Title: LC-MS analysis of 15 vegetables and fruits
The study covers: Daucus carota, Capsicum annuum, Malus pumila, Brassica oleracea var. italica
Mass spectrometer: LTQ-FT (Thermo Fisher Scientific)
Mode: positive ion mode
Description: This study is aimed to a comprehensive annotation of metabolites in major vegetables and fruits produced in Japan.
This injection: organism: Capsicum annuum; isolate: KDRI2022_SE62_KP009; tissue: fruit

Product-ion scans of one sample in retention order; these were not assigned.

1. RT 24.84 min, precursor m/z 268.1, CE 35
M/Z:
135.9
relative abundance:
999

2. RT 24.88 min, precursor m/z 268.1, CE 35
M/Z:
135.9
relative abundance:
999

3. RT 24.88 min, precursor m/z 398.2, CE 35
M/Z:
131.9; 213.0; 249.1; 251.0; 266.1; 282.3; 380.1; 381.3; 382.7; 389.5; 392.2
relative abundance:
999; 35; 25; 31; 21; 20; 150; 21; 26; 30; 24

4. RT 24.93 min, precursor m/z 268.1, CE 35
M/Z:
135.9
relative abundance:
999

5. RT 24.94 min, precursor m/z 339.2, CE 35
M/Z:
160.0; 160.9; 176.9; 178.1; 202.1; 203.1; 209.0; 220.1; 293.1; 304.2; 305.2; 322.2; 323.1
relative abundance:
811; 999; 566; 719; 31; 31; 124; 23; 34; 28; 65; 204; 797

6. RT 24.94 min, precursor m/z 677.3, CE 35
M/Z:
322.2; 339.2; 348.1; 459.1; 460.2; 461.2; 545.0; 631.3; 646.6; 658.3; 659.3
relative abundance:
85; 999; 101; 23; 47; 46; 28; 20; 25; 55; 77

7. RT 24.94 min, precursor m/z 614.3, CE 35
M/Z:
202.2; 257.3; 303.1; 327.4; 329.2; 339.1; 356.0; 479.2; 482.1; 483.2; 494.1; 500.9; 504.3; 512.6; 524.6; 553.5; 569.5; 571.3; 596.3; 597.3; 601.8; 602.7
relative abundance:
111; 120; 117; 131; 177; 723; 116; 251; 347; 259; 120; 431; 120; 107; 262; 260; 156; 312; 999; 408; 191; 519

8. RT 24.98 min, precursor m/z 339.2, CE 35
M/Z:
160.0; 161.0; 176.9; 177.9; 202.0; 203.1; 209.1; 227.1; 293.2; 304.2; 305.2; 322.1; 323.1
relative abundance:
756; 999; 495; 841; 55; 29; 107; 25; 29; 31; 60; 180; 926

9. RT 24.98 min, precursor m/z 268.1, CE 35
M/Z:
135.9; 136.9
relative abundance:
787; 999

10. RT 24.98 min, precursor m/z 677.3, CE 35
M/Z:
322.2; 339.2; 348.0; 404.1; 426.4; 441.8; 446.2; 461.2; 545.3; 554.2; 659.2
relative abundance:
70; 999; 75; 22; 25; 32; 25; 26; 50; 23; 97

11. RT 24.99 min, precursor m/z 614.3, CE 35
M/Z:
223.9; 231.2; 303.1; 339.2; 355.1; 359.2; 415.4; 416.0; 430.4; 452.5; 462.4; 465.0; 478.9; 483.7; 508.9; 571.0; 578.4; 595.5; 596.4; 597.2; 601.9; 605.7
relative abundance:
157; 196; 156; 253; 295; 177; 181; 175; 189; 272; 263; 203; 344; 214; 154; 317; 174; 140; 999; 191; 465; 408

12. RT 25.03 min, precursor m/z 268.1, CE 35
M/Z:
135.9; 136.9
relative abundance:
824; 999

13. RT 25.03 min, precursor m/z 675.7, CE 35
M/Z:
230.1; 260.3; 315.1; 318.5; 338.9; 340.3; 354.1; 366.9; 425.4; 446.3; 460.4; 467.7; 472.4; 503.7; 524.0; 527.1; 544.4; 547.3; 639.1; 657.2; 658.5; 667.4
relative abundance:
153; 158; 158; 206; 320; 207; 158; 246; 170; 821; 347; 332; 274; 227; 158; 191; 307; 214; 161; 347; 999; 360

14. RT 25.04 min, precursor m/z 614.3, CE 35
M/Z:
208.2; 268.6; 276.3; 300.3; 306.4; 358.3; 422.1; 438.2; 452.1; 458.0; 462.2; 462.8; 479.2; 482.4; 483.1; 485.5; 536.2; 570.4; 578.1; 579.3; 586.2; 596.3
relative abundance:
127; 93; 86; 148; 91; 84; 113; 90; 152; 261; 264; 176; 138; 122; 97; 140; 85; 123; 81; 155; 240; 999

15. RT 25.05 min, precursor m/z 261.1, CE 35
M/Z:
85.9; 129.9; 147.9; 215.0; 226.1; 243.1; 244.0
relative abundance:
173; 65; 999; 58; 31; 204; 25

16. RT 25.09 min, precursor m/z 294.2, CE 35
M/Z:
276.1
relative abundance:
999

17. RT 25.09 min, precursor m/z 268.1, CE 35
M/Z:
135.9; 136.9
relative abundance:
908; 999

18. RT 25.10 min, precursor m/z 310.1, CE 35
M/Z:
292.0
relative abundance:
999

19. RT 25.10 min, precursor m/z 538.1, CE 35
M/Z:
231.0; 306.1; 317.1; 334.0; 409.0; 519.6; 520.4
relative abundance:
65; 99; 43; 999; 636; 48; 128

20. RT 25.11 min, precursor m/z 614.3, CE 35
M/Z:
180.1; 303.1; 306.7; 384.2; 397.4; 427.1; 452.0; 462.2; 477.5; 479.0; 480.3; 482.1; 483.1; 498.1; 501.0; 514.5; 530.4; 569.8; 570.6; 578.2; 579.4; 596.4
relative abundance:
94; 287; 103; 288; 185; 142; 107; 189; 201; 123; 111; 386; 394; 219; 288; 103; 146; 185; 231; 715; 287; 999

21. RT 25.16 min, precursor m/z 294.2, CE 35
M/Z:
276.1
relative abundance:
999

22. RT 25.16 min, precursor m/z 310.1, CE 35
M/Z:
292.0
relative abundance:
999

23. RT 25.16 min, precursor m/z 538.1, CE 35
M/Z:
231.1; 306.1; 317.1; 334.1; 409.0; 520.2
relative abundance:
71; 131; 56; 999; 709; 108

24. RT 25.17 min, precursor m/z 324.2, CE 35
M/Z:
212.1; 268.1
relative abundance:
39; 999

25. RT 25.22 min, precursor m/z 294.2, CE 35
M/Z:
276.1
relative abundance:
999

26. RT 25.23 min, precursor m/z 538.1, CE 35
M/Z:
231.0; 306.0; 317.0; 334.0; 409.1; 520.2
relative abundance:
68; 104; 49; 999; 717; 140

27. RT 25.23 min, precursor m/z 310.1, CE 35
M/Z:
235.0; 292.0
relative abundance:
25; 999

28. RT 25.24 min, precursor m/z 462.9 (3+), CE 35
M/Z:
226.1; 244.0; 321.2; 322.2; 339.2; 357.2; 358.3; 403.3; 419.0; 420.0; 424.8; 442.4; 444.3; 445.5; 451.3; 507.0; 516.0; 516.9; 563.5; 572.5; 620.4
relative abundance:
123; 45; 41; 22; 78; 79; 20; 29; 102; 25; 432; 31; 27; 30; 300; 72; 999; 27; 72; 807; 21

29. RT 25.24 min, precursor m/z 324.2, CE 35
M/Z:
212.0; 268.1
relative abundance:
34; 999

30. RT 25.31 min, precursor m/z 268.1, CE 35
M/Z:
135.9
relative abundance:
999
